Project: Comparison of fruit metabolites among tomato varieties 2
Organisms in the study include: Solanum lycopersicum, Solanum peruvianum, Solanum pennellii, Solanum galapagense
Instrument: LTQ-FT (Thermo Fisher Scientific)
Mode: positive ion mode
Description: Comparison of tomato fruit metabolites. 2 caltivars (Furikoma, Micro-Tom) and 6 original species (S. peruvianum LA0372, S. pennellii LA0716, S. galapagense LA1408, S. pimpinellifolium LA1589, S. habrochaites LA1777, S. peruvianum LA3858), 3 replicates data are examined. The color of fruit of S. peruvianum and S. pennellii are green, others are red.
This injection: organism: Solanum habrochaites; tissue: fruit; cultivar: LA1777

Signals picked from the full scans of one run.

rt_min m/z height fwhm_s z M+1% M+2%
0.06 376.038 4.5e4 5 - - -
0.09 265.954 5.6e4 11 - - -
0.11 553.264 2.9e4 11 - - -
0.14 608.268 7.5e3 6 - - -
0.16 311.002 5.2e4 18 - - -
0.16 570.314 4.4e3 11 - - -
0.19 1218.499 2.9e3 15 - - -
0.21 267.952 5.7e4 12 - - -
0.24 236.184 2.7e4 15 - - -
0.24 269.949 1.3e4 12 - - -
0.24 1102.690 4.8e3 11 - - -
0.24 308.009 3.8e3 9 - - -
0.26 1116.074 7.3e3 14 - - -
0.26 558.924 7.2e3 11 - - -
0.32 265.954 5.2e4 15 - - -
0.34 553.601 2.7e4 35 - - -
0.37 267.952 4.8e4 20 - - -
0.37 843.463 6.4e3 15 - - -
0.39 540.618 1.5e4 14 - - -
0.42 1361.292 6.8e3 17 - - -
0.42 1217.544 4.8e3 9 - - -
0.47 835.419 6.5e3 20 - - -
0.47 821.415 6.4e3 26 - - -
0.49 811.390 7.6e3 14 - - -
0.52 553.936 1.2e4 17 - - -
0.54 309.001 7.1e3 18 - - -
0.57 610.315 4.8e3 12 - - -
0.62 310.009 3.4e3 17 - - -
0.65 541.285 7.1e3 6 - - -
0.65 308.096 2.5e3 17 - - -
0.67 570.327 2.3e4 9 - - -
0.67 1125.695 1.2e4 26 - - -
0.67 553.253 1.0e4 9 - - -
0.72 553.936 1.1e4 12 - - -
0.75 609.980 3.2e3 15 - - -
0.77 312.996 4.3e3 17 - - -
0.80 610.264 1.3e4 12 - - -
0.85 570.328 6.4e4 6 2 44 -
0.85 553.600 3.6e4 29 3 70 -
0.85 834.920 2.3e4 6 - - -
